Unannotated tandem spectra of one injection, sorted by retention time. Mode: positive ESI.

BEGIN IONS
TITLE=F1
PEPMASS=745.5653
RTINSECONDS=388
738.5809 100
734.5681 57
184.0729 26
735.5724 14
739.5879 9
697.4783 7
573.4841 5
604.5300 4
600.5033 4
185.0753 3
END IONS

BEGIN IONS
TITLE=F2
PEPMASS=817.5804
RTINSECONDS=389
756.5507 100
676.5353 37
734.5676 33
697.4759 22
573.4846 15
551.5031 7
184.0731 6
END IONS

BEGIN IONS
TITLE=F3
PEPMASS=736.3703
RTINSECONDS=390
184.0732 100
185.0758 52
186.0776 30
734.2308 10
125.0004 6
END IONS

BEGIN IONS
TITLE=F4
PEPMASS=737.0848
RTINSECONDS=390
184.0736 100
185.0766 34
186.0780 19
125.0005 3
END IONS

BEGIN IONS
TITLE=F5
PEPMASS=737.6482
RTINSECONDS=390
184.0737 100
185.0768 45
186.0782 36
735.2237 6
187.0807 5
END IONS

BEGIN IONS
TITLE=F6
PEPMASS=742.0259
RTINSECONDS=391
737.5772 100
601.5173 63
184.0736 35
185.0774 9
186.0783 7
END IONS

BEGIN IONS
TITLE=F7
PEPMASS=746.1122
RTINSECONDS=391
742.5629 100
601.5184 98
184.0734 26
734.5661 11
735.5706 11
END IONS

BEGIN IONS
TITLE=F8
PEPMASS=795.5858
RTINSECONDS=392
579.5334 100
742.5543 88
601.5172 57
746.5752 50
184.0734 38
756.5522 27
757.5539 26
735.5685 24
734.5649 23
778.5539 15
737.5729 15
654.5413 10
185.0771 6
736.5739 5
745.5885 5
697.4734 4
698.4888 4
573.4865 3
758.5561 3
END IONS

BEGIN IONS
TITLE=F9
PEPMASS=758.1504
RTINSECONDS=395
184.0748 100
609.5258 29
750.5397 18
185.0777 5
END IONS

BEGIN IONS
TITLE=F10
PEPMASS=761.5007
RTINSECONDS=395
184.0742 100
185.0762 46
759.1617 26
125.0013 11
184.8579 10
184.9675 6
497.3437 6
86.0988 5
757.6225 4
758.6230 4
578.5209 4
496.3407 3
END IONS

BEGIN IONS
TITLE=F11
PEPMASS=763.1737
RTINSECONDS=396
184.0749 100
185.0779 35
186.0795 20
END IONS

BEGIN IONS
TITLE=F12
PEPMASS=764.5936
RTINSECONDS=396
764.5959 100
184.0749 24
762.5928 15
185.0781 10
186.0794 9
579.5363 8
623.5005 5
187.0828 2
END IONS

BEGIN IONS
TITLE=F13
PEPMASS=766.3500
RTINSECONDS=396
764.5981 100
763.5950 30
625.5187 30
184.0747 14
579.5351 10
623.5031 7
762.5898 7
186.0796 7
185.0780 6
764.5194 4
END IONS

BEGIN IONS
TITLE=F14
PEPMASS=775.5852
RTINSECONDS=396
386.2791 100
764.5993 94
385.2759 82
766.5435 64
625.5219 62
634.5267 53
390.2789 47
391.2825 40
763.5917 27
509.2882 8
579.5371 7
757.5435 6
623.5045 6
508.2802 6
762.5894 5
341.3063 4
773.0662 3
764.5222 3
633.5276 3
END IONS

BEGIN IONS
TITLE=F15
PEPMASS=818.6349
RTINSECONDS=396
810.6005 100
760.5850 47
184.0747 28
775.5455 16
818.6287 14
END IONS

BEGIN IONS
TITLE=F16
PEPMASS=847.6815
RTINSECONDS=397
760.5839 100
810.5984 63
835.6035 21
184.0749 20
834.6006 17
702.5565 13
843.5750 10
775.5472 7
818.6282 7
677.5535 4
836.6101 4
END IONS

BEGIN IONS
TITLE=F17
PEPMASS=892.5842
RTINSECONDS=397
834.5972 100
760.5842 63
810.5997 29
184.0745 20
835.6064 10
751.5638 7
843.5677 5
702.5523 5
818.6290 5
775.5373 4
END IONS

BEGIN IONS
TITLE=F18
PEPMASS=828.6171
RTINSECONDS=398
763.5944 100
828.6102 18
184.0735 16
185.0762 4
186.0781 4
END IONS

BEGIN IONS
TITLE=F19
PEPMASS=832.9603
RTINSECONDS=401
786.6033 100
184.0731 28
811.5998 8
773.5010 4
810.5910 3
END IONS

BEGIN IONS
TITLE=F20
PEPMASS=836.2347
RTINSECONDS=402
184.0736 100
185.0765 38
651.5347 18
186.0779 15
833.9400 11
125.0006 5
786.6007 4
END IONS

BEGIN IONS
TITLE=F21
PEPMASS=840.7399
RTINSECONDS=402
836.6068 100
655.5640 54
184.0738 27
185.0768 8
835.6033 4
186.0782 3
651.5385 3
END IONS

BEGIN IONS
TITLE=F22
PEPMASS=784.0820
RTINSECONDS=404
748.5828 100
184.0742 34
385.2765 3
END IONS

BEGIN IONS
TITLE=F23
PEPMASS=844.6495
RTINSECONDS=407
786.5987 100
820.5898 57
651.5328 41
810.5996 29
844.6453 26
184.0736 20
703.5646 7
END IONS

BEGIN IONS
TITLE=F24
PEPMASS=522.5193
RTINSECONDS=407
522.5128 100
265.2754 51
264.2691 37
266.2769 36
504.4748 7
253.2698 6
284.2853 5
252.2600 3
283.2844 2
END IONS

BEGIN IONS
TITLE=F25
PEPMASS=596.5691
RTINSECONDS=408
522.5138 100
59.0638 69
265.2732 68
596.5667 59
266.2730 39
264.2679 31
504.5159 21
253.2660 9
284.2861 7
282.2686 7
283.2828 6
561.4615 5
283.2897 4
END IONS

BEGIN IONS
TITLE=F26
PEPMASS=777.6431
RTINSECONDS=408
777.6409 100
184.0741 53
731.5988 33
719.5687 11
596.5703 6
522.5170 5
636.5422 4
388.2963 3
387.2865 2
265.2726 2
END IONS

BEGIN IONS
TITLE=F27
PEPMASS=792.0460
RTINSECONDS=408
651.5303 100
653.3935 44
653.8069 24
652.6094 14
653.0042 13
653.5877 11
341.3046 11
653.2186 9
354.2792 8
649.4598 8
385.2735 7
790.0265 6
482.3231 4
267.2683 4
464.3133 3
END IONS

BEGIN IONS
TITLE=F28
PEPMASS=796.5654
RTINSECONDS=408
651.5322 100
796.5673 44
655.5466 25
653.5399 9
654.5413 6
341.3048 4
END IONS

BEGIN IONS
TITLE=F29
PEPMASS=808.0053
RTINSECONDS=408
655.5460 100
796.5664 94
651.5350 75
653.5376 40
654.5398 25
652.5346 6
627.5356 5
184.0744 4
END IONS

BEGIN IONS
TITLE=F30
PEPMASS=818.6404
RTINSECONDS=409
677.5479 100
760.5796 17
796.5617 13
655.5454 12
651.5290 10
653.5365 5
184.0744 3
808.5804 3
END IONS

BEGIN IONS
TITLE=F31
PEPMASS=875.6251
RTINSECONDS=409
651.5333 100
677.5492 97
818.5670 73
875.6226 23
760.5833 13
774.5385 13
END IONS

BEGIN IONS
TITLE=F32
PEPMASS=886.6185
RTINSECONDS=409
886.6285 100
651.5322 97
677.5463 27
875.6255 22
818.5664 22
184.0741 18
774.5407 10
760.5802 4
END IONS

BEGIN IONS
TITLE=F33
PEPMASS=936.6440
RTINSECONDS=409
936.6434 100
886.6295 95
651.5316 30
184.0739 24
875.6262 9
818.5688 8
677.5494 7
652.5385 5
793.5570 5
END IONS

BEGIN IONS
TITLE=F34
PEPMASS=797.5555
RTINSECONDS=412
790.5370 100
608.5667 57
774.5980 46
649.5106 18
656.5533 11
628.5363 10
605.5485 9
747.4971 9
734.5689 9
789.6122 6
184.0738 6
654.5403 6
607.5630 6
780.5750 5
627.5327 3
END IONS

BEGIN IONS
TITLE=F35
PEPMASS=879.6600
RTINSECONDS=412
797.5867 100
608.5693 86
651.5342 49
790.5358 48
792.5554 48
879.6500 29
774.6013 23
656.5535 20
628.5415 19
184.0741 14
654.5464 10
649.5170 10
790.6276 9
607.5633 7
747.4980 5
655.5519 5
734.5735 5
780.5888 5
738.5128 4
605.5500 4
627.5320 4
END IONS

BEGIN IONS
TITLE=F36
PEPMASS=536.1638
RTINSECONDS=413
429.3720 100
536.1631 97
299.0621 62
503.1048 28
165.0907 27
519.1348 23
415.0386 17
281.0505 13
344.9742 12
167.0547 11
149.0451 9
359.0275 7
163.1108 7
239.0927 6
205.1240 5
283.0293 5
177.0908 4
149.0972 4
223.0639 3
END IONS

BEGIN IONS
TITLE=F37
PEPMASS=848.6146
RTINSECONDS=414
848.6104 100
184.0730 18
836.6115 15
651.5294 1
845.9075 1
END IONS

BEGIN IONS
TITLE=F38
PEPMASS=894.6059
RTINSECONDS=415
848.6140 100
894.5963 21
184.0731 17
836.6117 13
753.5786 13
END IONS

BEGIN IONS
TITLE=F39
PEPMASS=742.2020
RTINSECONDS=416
730.5414 100
385.2753 69
627.5309 61
546.5254 13
695.5051 13
713.5139 12
311.2367 5
262.2549 5
341.3065 5
293.2249 4
568.5646 3
END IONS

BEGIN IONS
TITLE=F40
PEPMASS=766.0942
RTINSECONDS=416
730.5427 100
627.5351 61
385.2739 52
707.4924 45
742.5688 28
546.5266 16
625.5185 13
713.5203 10
695.5080 8
146.9836 7
581.5381 5
184.0733 5
341.3080 4
683.5107 4
550.5500 4
311.2362 4
561.5356 4
583.5071 3
695.4781 3
262.2569 3
589.5550 3
END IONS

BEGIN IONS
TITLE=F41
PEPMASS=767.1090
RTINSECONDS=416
707.4969 100
730.5388 100
627.5368 56
385.2736 29
708.4991 28
625.5212 25
742.5679 23
695.5081 14
546.5211 13
713.5073 11
146.9823 9
561.5361 7
626.5225 7
583.5107 7
184.0723 6
581.5353 6
279.2715 5
341.3039 5
651.5522 5
723.4880 4
568.5726 4
550.5581 3
END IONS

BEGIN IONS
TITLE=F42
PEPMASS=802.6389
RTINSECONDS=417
744.5889 100
790.5364 98
184.0733 22
649.5161 22
776.5854 20
747.4857 14
734.5640 13
627.5312 13
413.3039 9
605.5536 6
390.2749 5
END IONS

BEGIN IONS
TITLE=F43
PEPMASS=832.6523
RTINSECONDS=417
744.5912 100
802.6091 42
790.5350 35
184.0730 25
774.5942 18
649.5164 8
413.3049 8
790.6285 7
390.2768 4
627.5345 4
776.5974 4
734.5662 3
END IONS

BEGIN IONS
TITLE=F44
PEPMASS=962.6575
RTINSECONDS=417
962.6635 100
744.5867 17
184.0738 13
832.5867 13
802.6008 9
790.5350 7
774.5931 6
649.5135 2
413.3029 1
776.6025 1
959.5861 1
773.5110 1
627.5308 1
745.5855 1
747.5004 1
END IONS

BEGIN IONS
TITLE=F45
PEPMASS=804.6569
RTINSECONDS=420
746.6046 100
759.6379 74
184.0742 52
663.5721 7
741.6299 4
635.5399 3
END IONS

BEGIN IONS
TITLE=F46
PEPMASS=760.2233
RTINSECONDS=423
184.0746 100
702.5455 43
339.2916 32
185.0775 14
364.2643 10
561.5247 10
313.2764 10
390.2799 4
END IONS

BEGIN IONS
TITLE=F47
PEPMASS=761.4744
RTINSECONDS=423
184.0746 100
185.0772 18
186.0786 4
702.5450 3
759.6309 3
END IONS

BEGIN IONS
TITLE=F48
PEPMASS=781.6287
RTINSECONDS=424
761.6353 100
774.5935 40
760.6331 25
184.0736 18
762.6030 9
763.6060 5
764.6103 4
END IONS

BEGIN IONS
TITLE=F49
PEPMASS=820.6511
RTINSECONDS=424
762.5988 100
820.6412 32
184.0745 15
761.6351 5
END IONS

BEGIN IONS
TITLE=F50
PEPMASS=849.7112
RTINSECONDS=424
762.6018 100
820.6344 23
184.0745 16
END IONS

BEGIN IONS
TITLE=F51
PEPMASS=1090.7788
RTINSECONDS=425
1090.7811 100
862.6299 65
184.0739 12
762.5936 12
END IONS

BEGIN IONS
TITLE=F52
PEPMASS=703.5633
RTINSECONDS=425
574.5167 100
340.2935 55
339.2899 50
562.5262 32
364.2622 26
365.2643 22
682.5373 18
313.2737 14
314.2789 12
361.2756 7
390.2771 6
391.2806 6
463.2984 4
337.2765 4
685.5287 4
END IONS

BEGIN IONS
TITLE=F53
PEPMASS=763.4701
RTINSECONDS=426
184.0742 100
185.0765 35
761.1713 17
125.0013 6
703.5496 6
184.9632 5
728.5609 4
525.3729 4
184.8569 3
END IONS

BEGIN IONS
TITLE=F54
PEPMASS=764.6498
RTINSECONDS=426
184.0746 100
185.0773 37
186.0791 14
762.1677 6
END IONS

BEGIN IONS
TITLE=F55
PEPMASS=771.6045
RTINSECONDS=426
630.5525 100
764.6072 63
184.0750 22
629.5494 7
185.0779 6
END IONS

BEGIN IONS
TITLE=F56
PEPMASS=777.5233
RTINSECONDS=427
385.2741 100
386.2776 84
392.2928 65
636.5420 57
393.2966 50
509.2862 11
759.5513 10
508.2825 7
307.3012 6
635.5402 6
294.3169 5
308.3040 4
775.0833 4
295.3201 3
END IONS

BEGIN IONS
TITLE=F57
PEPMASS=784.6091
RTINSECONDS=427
386.2803 100
385.2760 83
725.5095 80
777.5624 63
601.5171 46
392.2934 40
636.5425 35
393.2967 33
579.5323 22
146.9832 13
294.3181 9
184.0751 8
759.5524 7
307.3029 7
295.3207 7
308.3062 6
763.6048 6
762.6051 6
782.0880 3
END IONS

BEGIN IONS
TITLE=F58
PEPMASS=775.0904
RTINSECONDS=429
629.5499 100
770.5717 58
END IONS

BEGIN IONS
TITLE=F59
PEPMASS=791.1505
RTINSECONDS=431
184.0739 100
637.5566 70
185.0769 33
778.5755 30
186.0781 19
387.2869 5
789.0995 3
END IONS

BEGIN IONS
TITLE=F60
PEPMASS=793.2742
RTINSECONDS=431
791.6251 100
790.6233 56
652.5378 29
184.0734 20
185.0766 8
186.0785 6
END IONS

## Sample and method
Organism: Mus musculus
Sex: male
Time: 1 year old
Material: retinal tissue
Genotype: ABCA1/ABCG1 double knockout, RPE specific (Tyrosinase Cre)
Method: QTOF positive mode
Project: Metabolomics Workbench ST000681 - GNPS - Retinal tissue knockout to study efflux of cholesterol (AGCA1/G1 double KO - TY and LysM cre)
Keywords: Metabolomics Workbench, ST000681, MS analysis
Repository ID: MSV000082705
